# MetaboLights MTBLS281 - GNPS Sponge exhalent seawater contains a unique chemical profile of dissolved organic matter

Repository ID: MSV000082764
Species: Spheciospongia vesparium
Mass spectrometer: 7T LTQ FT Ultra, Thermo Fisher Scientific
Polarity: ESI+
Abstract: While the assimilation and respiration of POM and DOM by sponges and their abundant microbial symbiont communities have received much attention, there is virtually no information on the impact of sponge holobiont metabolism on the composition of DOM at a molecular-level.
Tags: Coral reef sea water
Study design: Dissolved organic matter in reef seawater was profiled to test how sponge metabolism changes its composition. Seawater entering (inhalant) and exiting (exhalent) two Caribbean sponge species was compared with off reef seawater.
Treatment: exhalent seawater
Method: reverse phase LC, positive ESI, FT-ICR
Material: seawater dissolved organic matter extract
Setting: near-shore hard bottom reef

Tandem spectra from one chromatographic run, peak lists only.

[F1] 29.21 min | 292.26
219.2035 100
274.1858 37
275.1157 23
264.0592 14
250.1260 9
248.1716 8
246.1987 8
233.0670 7
232.0601 6
247.1279 6
222.1175 5
249.0604 5
265.2318 4
234.0909 4

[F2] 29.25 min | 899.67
881.0064 100
583.3136 91
781.3395 72
819.1639 66
772.8806 63
565.5877 63
785.0131 47
588.1031 42
323.0311 37
830.8101 37
797.9973 36
375.2621 35
547.3669 34
599.2860 30

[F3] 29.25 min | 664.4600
608.2613 100
607.3132 59
552.2081 40
551.1706 19
646.4395 17
647.3181 11
544.2770 8
606.4574 6
621.4444 6
620.1406 4
595.7324 3
495.2953 3
618.3159 3
506.0749 3

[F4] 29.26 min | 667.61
649.3486 100
650.2607 69
622.7781 32
623.4568 26
355.1902 19
626.5056 18
584.2236 17
532.1010 16
551.4644 16
523.2136 15
254.2394 14
639.3647 13
521.2661 13
610.4308 13

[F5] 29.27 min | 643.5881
625.1991 100
599.2515 45
469.3492 36
626.2449 36
598.3055 27
515.3783 25
378.4464 24
611.2310 24
423.2373 23
581.3061 21
575.0300 21
400.1183 18
582.4676 17
597.2186 17

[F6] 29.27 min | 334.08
316.2120 100
315.1797 56
306.1877 39
290.0700 32
305.1200 27
289.1668 26
288.0906 24
272.1598 21
271.0843 21
275.2167 18
274.1639 18
287.2537 15
292.0931 12
276.3087 12

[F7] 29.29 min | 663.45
607.1542 100
551.2079 46
645.3451 6
495.3378 6
544.6066 4
646.1979 3

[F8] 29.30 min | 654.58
383.1788 100
636.3818 91
611.3330 78
384.2224 77
400.9734 50
625.1819 47
200.9682 45
637.0134 43
637.5325 41
402.1317 37
401.4879 33
488.6971 31
373.2237 31
285.9857 27

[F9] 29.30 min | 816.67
758.7819 100
758.1080 89
774.4290 48
775.8773 36
773.6482 32
629.3085 21
798.3060 19
417.2006 15
762.7296 14
798.8182 14
757.1520 14
726.4200 14
793.6010 13
770.6772 13

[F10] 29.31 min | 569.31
551.2280 100
552.1136 41
550.2706 36
525.3470 28
523.1298 21
533.6570 18
498.9780 15
533.0959 15
541.2454 15
393.0550 14
542.4483 13
540.1356 13
528.1335 13
371.3664 12

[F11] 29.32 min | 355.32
313.1797 100
314.1324 84
330.9715 26
332.0829 22
295.1378 11
296.1610 7
337.1670 6

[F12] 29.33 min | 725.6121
431.1209 100
707.2608 45
689.2930 20
473.2208 19
679.1343 17
682.8623 17
600.6027 13
377.2906 12
657.3436 12
447.2495 12
397.4364 12
665.2653 11
593.4771 10
608.5904 10

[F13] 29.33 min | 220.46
202.1076 100
203.0117 91
204.0841 59
179.0090 44
192.0948 43
178.0276 40
193.0968 24
177.0762 20
190.1225 18
161.1974 18
176.0443 17
162.0008 15
136.1154 15
164.1692 15

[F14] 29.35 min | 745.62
727.4515 100
687.3634 37
699.3386 27
612.9550 21
541.5049 21
413.4576 20
701.0585 19
683.1545 16
626.4912 16
406.0959 16
379.2480 16
662.1141 15
444.1737 15
728.4620 15

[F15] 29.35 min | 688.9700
670.2564 100
645.2294 66
671.5409 48
644.2326 45
417.0880 40
433.3409 32
660.8659 31
560.5308 30
653.3863 30
447.2303 27
670.9529 26
451.4332 25
641.9969 24
505.5157 23

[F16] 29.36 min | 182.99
141.8870 100
165.0384 17
166.0429 14
100.9117 11
141.0827 8
154.9424 5
138.9954 5
169.1823 4
126.0866 4
110.8688 3
124.9628 3

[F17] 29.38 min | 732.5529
714.2853 100
604.3419 40
416.4401 38
435.0059 37
485.2615 34
676.0497 31
382.2544 28
645.2524 28
363.1478 26
669.7189 24
672.4722 24
285.1519 23
560.4111 23
390.1575 21

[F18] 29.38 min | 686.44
668.3684 100
627.2435 55
641.4446 45
560.3231 43
640.4307 34
629.4059 28
481.4454 28
657.9563 27
669.2729 22
658.6517 21
401.1268 20
626.3304 20
498.9750 19
606.4826 19

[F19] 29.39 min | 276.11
258.0752 100
216.2261 30
248.1540 28
234.2079 24
259.1492 23
257.1815 22
230.0141 20
217.1760 18
218.1740 16
246.0465 16
232.0602 15
233.0133 15
231.1521 13
204.1017 11

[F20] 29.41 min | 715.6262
697.1852 100
671.3914 79
657.3838 55
435.3571 33
613.3114 33
697.7809 32
672.2288 30
427.3556 26
443.1716 23
627.4662 22
698.6541 22
683.1880 22
653.6811 22
284.1925 19

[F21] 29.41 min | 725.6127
708.5480 100
432.0661 81
431.0213 58
598.1654 56
684.2412 46
681.2888 41
707.9739 41
421.2365 33
489.3178 33
682.0967 32
323.2789 30
449.1959 29
664.4839 26
505.2831 25

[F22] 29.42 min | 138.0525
110.0082 100
95.9555 85
120.0142 43
120.9870 36
55.9085 9
93.9616 3

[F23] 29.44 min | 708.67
663.2881 100
588.4905 16
691.3057 11
589.6284 10
607.4146 10
690.1791 9
672.1498 6
362.2177 6
662.2505 5
645.9809 5
406.7027 5
596.3599 4
692.9497 4
592.3195 4

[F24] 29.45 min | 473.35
413.2541 100
431.2347 80
455.1902 48
456.2488 20
445.1664 14
430.2167 13
427.1294 10
429.1424 7
417.2859 6
414.0096 6
345.0056 6
272.1684 6
312.2053 5
306.3312 5

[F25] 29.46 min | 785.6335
725.4174 100
743.5233 74
682.9778 70
489.3484 61
683.4838 55
474.2916 45
738.7461 31
648.8499 30
682.3784 30
675.2228 29
418.9912 25
433.2325 23
511.3627 23
717.2209 20

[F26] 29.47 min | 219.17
203.1322 100
202.0418 21
201.0654 15
191.1161 12
189.0764 12
176.9752 12
174.0303 8
176.1960 7
177.8878 6
175.1019 5
160.0164 5
173.0497 4
162.9116 4
204.1961 4

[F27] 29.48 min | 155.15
72.9067 100
137.0394 10
97.9825 5
110.0135 4
112.9413 4
138.0293 3
108.9430 3

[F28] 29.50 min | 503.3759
487.2267 100
485.2411 56
486.1979 27
459.0822 19
206.9447 18
444.3331 18
442.1865 16
445.3272 12
193.0249 11
460.2665 10
432.1383 9
443.0074 8
461.1807 8
457.2510 7

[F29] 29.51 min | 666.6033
648.2375 100
649.3441 59
623.4200 48
568.3695 35
610.3617 31
609.4452 30
535.3630 27
598.3239 26
481.1379 25
620.5695 25
385.4157 24
607.1569 23
228.1821 23
504.4751 20

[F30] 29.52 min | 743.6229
725.3834 100
469.4336 23
679.1781 22
682.1566 22
457.3051 21
697.5069 17
490.3932 16
582.3727 16
701.2401 16
727.6558 14
411.1658 14
671.6057 14
480.0847 13
707.9592 13

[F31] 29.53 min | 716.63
699.2211 100
647.8864 64
246.2298 35
697.8572 30
434.3918 29
506.6761 28
673.1426 28
372.3052 26
669.9254 25
689.1204 25
385.1185 24
324.1149 24
462.2448 23
522.4116 22

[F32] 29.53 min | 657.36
639.1031 100
613.4664 64
640.1918 54
336.0635 27
615.2064 26
560.4625 25
614.1707 20
369.1173 19
485.1357 17
529.3812 16
588.7609 15
461.4229 15
443.3389 15
335.3714 15

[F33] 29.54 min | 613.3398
595.4337 100
596.2161 42
570.0745 41
594.4971 37
569.1549 36
446.3603 31
517.1220 30
395.2952 28
558.2374 27
319.2857 24
577.4169 20
379.2815 19
553.2427 18
568.0733 17

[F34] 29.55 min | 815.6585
757.5051 100
773.2077 38
797.0278 37
798.3873 20
687.4915 18
771.4583 16
725.5055 15
523.0894 14
775.3406 14
649.2400 13
380.7615 13
366.2826 12
756.7872 12
773.7399 12

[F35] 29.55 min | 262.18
244.0904 100
234.0525 26
220.0613 19
245.1121 19
218.1807 18
247.1730 15
216.1469 15
202.0349 13
217.1871 13
219.1107 12
203.0613 12
190.0788 11
206.0142 11
204.1594 11

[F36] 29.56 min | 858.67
758.5167 100
726.1818 95
748.7303 64
840.2466 57
422.2403 45
816.1585 44
645.6378 42
640.3834 36
815.1058 36
682.4928 33
625.5081 31
313.3449 31
839.6357 31
802.6630 30

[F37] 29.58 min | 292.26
219.1518 100
274.1286 38
275.1067 18
264.1688 9
246.1098 9
236.1621 5
218.0039 5
192.1393 4
177.2070 4
232.0963 4
248.0475 4
206.1714 4
233.1164 4
247.0332 4

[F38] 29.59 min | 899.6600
627.4151 100
465.4914 81
647.1474 66
837.1428 53
457.9710 46
464.2664 45
471.9745 41
784.9164 37
863.0941 37
666.3519 36
722.1597 32
861.1708 32
614.4450 31
447.1248 29

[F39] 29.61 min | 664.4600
608.2615 100
552.2045 65
607.2421 55
621.2505 13
551.1923 13
606.5854 11
646.3090 10
577.2177 9
521.4000 8
539.2496 7
589.0823 7
605.4085 7
590.2606 7
537.2678 6

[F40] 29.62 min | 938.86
448.4816 100
857.9675 56
754.5614 55
496.2865 50
669.2415 47
449.0690 47
751.2408 47
498.2323 44
435.1879 43
584.5859 39
530.1134 38
910.7069 37
542.2438 37
891.8441 35

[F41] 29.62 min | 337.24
319.1883 100
320.1291 56
294.3054 35
291.1261 29
309.1857 26
293.1193 22
292.2418 21
279.0956 18
322.0972 16
310.1684 15
301.1342 15
282.2361 13
295.1664 12
296.3068 12

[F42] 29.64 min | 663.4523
607.2532 100
551.3186 40
603.2709 10
645.3843 9
619.3265 7
495.3169 6
646.2057 5
550.7870 5
607.7938 5
635.2330 3
604.3538 3

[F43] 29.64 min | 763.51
635.8341 100
635.2812 96
721.4150 84
745.3311 74
702.7061 71
731.1425 62
365.3175 60
727.2656 58
347.1198 53
507.9769 52
724.7224 48
677.3757 48
575.0284 37
376.9298 36

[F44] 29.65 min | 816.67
758.3545 100
757.4797 45
472.1831 40
774.2721 37
798.4618 33
710.5671 32
797.4574 30
467.1663 29
452.9876 27
666.1160 26
726.6667 25
714.7264 24
775.8679 21
725.6428 20

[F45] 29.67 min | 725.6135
431.0108 100
445.2688 22
683.1526 19
707.2916 12
473.5162 11
615.2815 9
640.5878 8
657.6289 8
327.2136 7
448.4001 7
507.6823 7
433.9839 6
631.2637 6
641.6266 6

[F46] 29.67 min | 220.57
202.1913 100
203.0285 85
204.1123 57
178.0328 52
178.9747 30
176.9895 28
191.9789 27
163.0342 23
149.9831 20
190.1611 20
176.0266 20
135.1703 17
193.1382 16
205.0826 15

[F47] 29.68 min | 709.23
663.3586 100
664.2717 40
690.3506 27
665.0958 15
690.9566 12
662.8526 12
545.4722 10
671.1746 10
526.9180 9
378.2665 8
646.4544 8
581.0868 7
650.4260 7
641.6771 7

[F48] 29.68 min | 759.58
741.2543 100
723.1737 28
715.6436 26
295.2767 24
365.3191 21
598.2303 21
437.9985 21
403.2593 19
701.5726 18
609.3049 18
699.3072 18
497.0798 18
603.6255 17
674.2291 17

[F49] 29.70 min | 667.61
649.1583 100
650.3669 41
507.4448 41
416.0068 36
295.1836 36
522.3201 33
487.1533 25
340.0551 25
623.3190 25
508.5245 25
521.2675 24
620.8497 23
609.1866 23
625.9022 22

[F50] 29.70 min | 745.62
728.2809 100
727.4012 99
703.5104 41
701.8899 40
583.1062 33
698.7250 30
477.4358 29
574.2526 25
636.4929 25
591.2966 20
701.3098 20
416.2589 20
400.9800 20
718.2306 19

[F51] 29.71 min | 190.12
148.9952 100
173.0371 87
175.0424 65
148.0246 59
133.9045 42
172.1966 39
162.1830 34
119.9684 31
146.9441 27
122.0671 22
161.0952 21
168.0542 14
131.0528 14
97.9864 13

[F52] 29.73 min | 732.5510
687.2900 100
704.6817 47
660.6946 44
664.5913 42
432.8705 42
341.3110 41
462.4484 40
604.3449 39
427.2285 35
429.4656 31
478.5099 31
612.1977 27
519.9846 26
411.2324 25

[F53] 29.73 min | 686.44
668.2622 100
659.3463 58
365.1674 42
498.2361 38
428.2777 34
639.8607 34
668.7975 32
541.5021 31
669.3328 31
525.3456 31
549.7397 28
642.3010 26
643.3792 22
469.0533 22

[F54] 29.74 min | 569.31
551.1516 100
552.0819 57
526.3422 44
524.9917 42
501.2755 32
395.3417 27
523.1535 21
510.3268 21
533.1924 20
541.2709 18
336.2974 17
507.0558 15
509.1993 14
550.4600 13

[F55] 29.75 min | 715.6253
569.5979 100
697.3535 86
679.4141 60
653.3664 48
469.1588 37
641.4440 37
698.3140 35
613.3818 32
587.4221 30
590.1603 29
392.3759 29
537.6189 29
461.4013 28
596.4693 27

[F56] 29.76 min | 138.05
96.8555 100
110.0954 77
95.8739 57
121.1601 53
95.0678 41
111.0328 32
120.0174 25

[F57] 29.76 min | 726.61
708.3306 100
430.9842 60
474.3102 59
432.4035 35
658.1243 32
431.7853 30
682.6742 28
691.2416 22
312.2451 22
354.1714 18
668.3293 18
368.2711 17
590.5542 15
366.9900 14

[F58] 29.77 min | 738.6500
720.1387 100
694.2930 87
721.2201 69
702.5203 64
320.1144 62
640.5087 47
611.3539 42
339.3162 34
320.7999 32
692.4752 28
458.4656 28
272.2323 27
566.2997 27
354.9181 25

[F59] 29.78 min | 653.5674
609.2210 100
635.3561 82
636.3784 59
625.3817 58
383.3373 57
524.6262 56
364.0254 44
375.0196 39
593.3499 35
573.2994 34
462.2324 34
615.3957 34
624.2681 32
634.7731 27

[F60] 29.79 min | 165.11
123.9912 100
147.9970 51
82.9899 23
123.0685 19
147.0932 16
136.8932 7
105.9977 6
122.0085 5
138.1689 5
136.0895 3

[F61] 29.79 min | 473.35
431.2090 100
413.3086 89
455.1732 35
456.2058 34
430.4199 15
429.2963 11
427.0708 9
445.1125 9
454.4094 8
428.0443 7
457.3258 6
415.0263 6
437.2539 6
446.2315 5

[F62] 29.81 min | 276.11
258.1193 100
259.0458 32
216.0379 26
248.0488 26
217.1303 23
234.1541 22
230.0911 21
190.2100 20
206.1010 20
257.1102 17
233.0113 15
231.9965 15
188.1102 14
244.1596 14

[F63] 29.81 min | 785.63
743.4655 100
683.3267 98
767.1845 98
727.4453 91
767.6960 74
475.2015 69
329.1909 46
722.6195 44
725.4428 44
699.6306 39
418.9823 38
749.2411 37
529.4785 34
768.3466 34

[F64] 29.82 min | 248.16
230.0249 100
231.0745 47
220.0547 41
206.0469 27
203.0847 24
176.1480 24
205.1691 22
204.1073 18
190.2159 18
188.1113 18
147.9921 15
189.0373 12
164.1407 12
192.2021 11

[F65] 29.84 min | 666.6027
648.3226 100
521.3909 46
666.6002 44
657.4381 44
603.3362 43
649.1688 42
602.3322 35
448.1066 35
577.4000 34
539.3711 33
362.3113 33
506.9948 31
612.4327 30
608.6044 28

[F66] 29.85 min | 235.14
216.9929 100
163.0305 61
207.0573 35
218.0502 35
192.9490 24
177.0624 23
175.1421 17
191.1084 16
179.1325 13
192.1313 13
205.0043 12
189.1958 11
176.0880 10
136.0550 9

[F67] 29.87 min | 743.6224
725.3105 100
287.0250 34
697.2283 26
489.1345 26
682.5476 26
674.5475 21
575.0839 21
467.4544 20
727.9500 19
480.9753 19
684.4703 18
423.0775 18
403.2425 17
277.1562 17

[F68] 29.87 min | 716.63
428.3096 100
671.2420 86
698.3801 85
673.3790 78
417.0072 74
600.1042 69
589.6874 62
541.9490 56
699.3101 52
687.1304 48
553.0663 46
632.5381 46
703.8203 46
607.2292 45

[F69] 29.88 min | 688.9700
671.3287 100
670.1011 37
557.1633 31
652.3818 28
670.7666 27
501.9019 26
370.2211 24
377.2399 23
627.4276 22
546.3074 21
644.3651 21
588.1858 20
603.3661 19
561.0011 19

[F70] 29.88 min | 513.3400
495.1509 100
496.2082 84
295.1119 77
441.2259 71
470.0886 43
469.2759 35
442.2726 34
451.1586 33
241.2624 30
468.3517 27
485.1970 26
443.1693 24
477.2271 22
439.9639 18

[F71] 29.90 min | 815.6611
757.6011 100
773.4765 21
505.2367 15
799.5752 14
776.3586 12
797.2885 11
725.4475 10
418.9635 10
735.1117 9
678.2534 8
719.5940 8
771.4226 8
639.2360 8
511.3699 8

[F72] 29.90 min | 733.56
715.6198 100
689.3741 67
644.8614 66
399.1581 46
591.1230 45
716.4765 43
396.7914 43
391.2015 40
373.2407 39
356.1873 38
596.9953 36
323.3755 34
420.3512 32
597.6850 32

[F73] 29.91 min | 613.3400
595.1925 100
569.4310 73
347.2449 46
595.7238 45
567.3688 42
568.5322 37
604.0957 36
577.1005 35
586.4926 32
489.2268 30
594.6056 29
596.5266 26
334.1479 26
446.4810 21

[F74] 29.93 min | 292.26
219.1118 100
274.1128 36
275.2333 15
250.2023 10
264.2426 8
220.0773 7
249.1560 7
246.1487 7
234.1993 7
248.0823 6
222.0233 6
251.2155 5
233.0768 5
232.1732 5

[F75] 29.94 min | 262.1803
244.1378 100
245.0975 44
202.0800 26
234.0712 24
203.1020 22
188.1595 21
220.0824 20
218.1971 19
206.1156 18
216.1411 16
232.9983 15
217.2270 12
219.1776 11
247.1169 11

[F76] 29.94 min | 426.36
408.2590 100
385.1489 59
409.2918 48
367.0782 29
382.4344 25
399.2522 24
383.3488 20
391.2291 18
327.0022 16
379.9886 15
398.0692 15
402.7322 13
132.9043 13
397.2347 11

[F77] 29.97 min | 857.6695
725.5259 100
815.5720 52
473.2760 41
462.1515 35
795.4039 30
453.0998 30
491.0688 27
595.5063 26
622.8784 24
537.1030 24
724.8801 23
393.0447 23
464.1493 22
665.0561 21

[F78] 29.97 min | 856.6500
856.6597 100
838.8263 20
458.2525 15
728.4033 13
516.0549 11
827.7096 9
828.4178 9
423.3050 9
413.4103 8
411.3295 8
652.1538 8
595.6378 7
576.5046 7
383.2307 7

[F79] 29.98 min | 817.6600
759.2034 100
800.0203 35
382.0522 27
481.0534 24
776.4527 18
689.0656 14
426.7404 12
787.2556 12
391.0999 10
693.3015 10
758.0809 9
789.6474 9
757.2650 8
759.9108 8

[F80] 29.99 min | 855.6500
719.3188 100
727.8018 62
793.2376 60
491.3978 29
709.2783 29
809.0839 27
505.5347 27
819.7237 27
522.3099 26
525.9322 25
837.3619 24
690.2487 23
600.2399 21
744.1753 21

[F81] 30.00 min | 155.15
72.9253 100
113.9470 41
136.9569 9
109.9110 7
127.0516 7
138.0337 7
112.9306 6
112.0552 5
95.0643 3
108.9275 3

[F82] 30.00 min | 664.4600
608.4757 100
607.2028 99
607.9726 77
552.2432 76
647.2399 32
646.3721 32
551.2020 31
491.3203 21
621.5779 15
597.3502 13
516.8282 13
519.0336 13
637.1826 12
584.9595 12

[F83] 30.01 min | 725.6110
431.1049 100
725.6199 65
448.9884 50
445.2612 35
707.3008 25
683.4009 20
447.1684 18
473.2750 17
681.3655 16
708.0279 13
411.3697 12
383.0084 12
605.5475 11
465.2204 10

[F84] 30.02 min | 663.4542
607.1732 100
551.2512 71
619.2702 10
645.4328 9
495.2677 7
562.8778 6
503.2665 5
575.2269 4
605.8762 4
607.7689 4
621.4596 4
603.2252 3

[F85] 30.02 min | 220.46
203.1056 100
202.0974 83
204.1068 45
177.9850 38
176.0860 24
190.2260 22
175.0506 21
177.1069 21
179.1852 18
192.1733 15
150.1884 13
193.2034 12
164.1459 12
162.0367 11

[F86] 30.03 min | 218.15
199.9702 100
177.0600 49
176.1056 48
190.1112 36
201.0609 30
161.9488 25
160.1976 25
175.0818 25
203.0697 25
174.1163 18
125.8437 15
161.0130 15
187.9856 14
158.1042 13

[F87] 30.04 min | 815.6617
758.5756 100
798.3098 54
774.6058 41
774.0578 32
655.3864 28
326.2300 25
726.5928 20
784.4217 19
802.7283 19
478.3552 19
364.2413 18
702.0738 18
712.4795 17
426.1216 16

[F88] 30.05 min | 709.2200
663.4068 100
691.3440 45
664.4011 40
673.2410 24
607.2714 20
648.4161 20
605.2891 15
651.6059 15
572.6732 13
581.3554 11
649.3526 10
556.5442 9
329.2424 9
597.4016 8

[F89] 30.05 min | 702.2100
428.9927 100
684.4515 71
557.1805 69
670.3771 59
445.1324 55
666.7443 45
542.3889 43
666.2035 42
371.0643 42
487.2337 38
426.3138 37
435.3742 37
383.2344 34
355.0219 34

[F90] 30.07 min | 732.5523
714.2457 100
664.6125 54
607.0818 42
432.9810 42
595.9245 41
715.0537 32
363.2838 32
648.2442 26
669.5499 25
224.1504 24
490.1860 24
587.6398 24
672.2780 23
395.2634 23

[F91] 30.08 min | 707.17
689.3710 100
688.4407 75
660.7258 65
622.7493 60
425.3305 51
661.4017 51
513.3658 50
536.3334 42
547.3630 39
525.4174 37
662.9636 36
621.3379 34
676.5753 33
690.0922 31
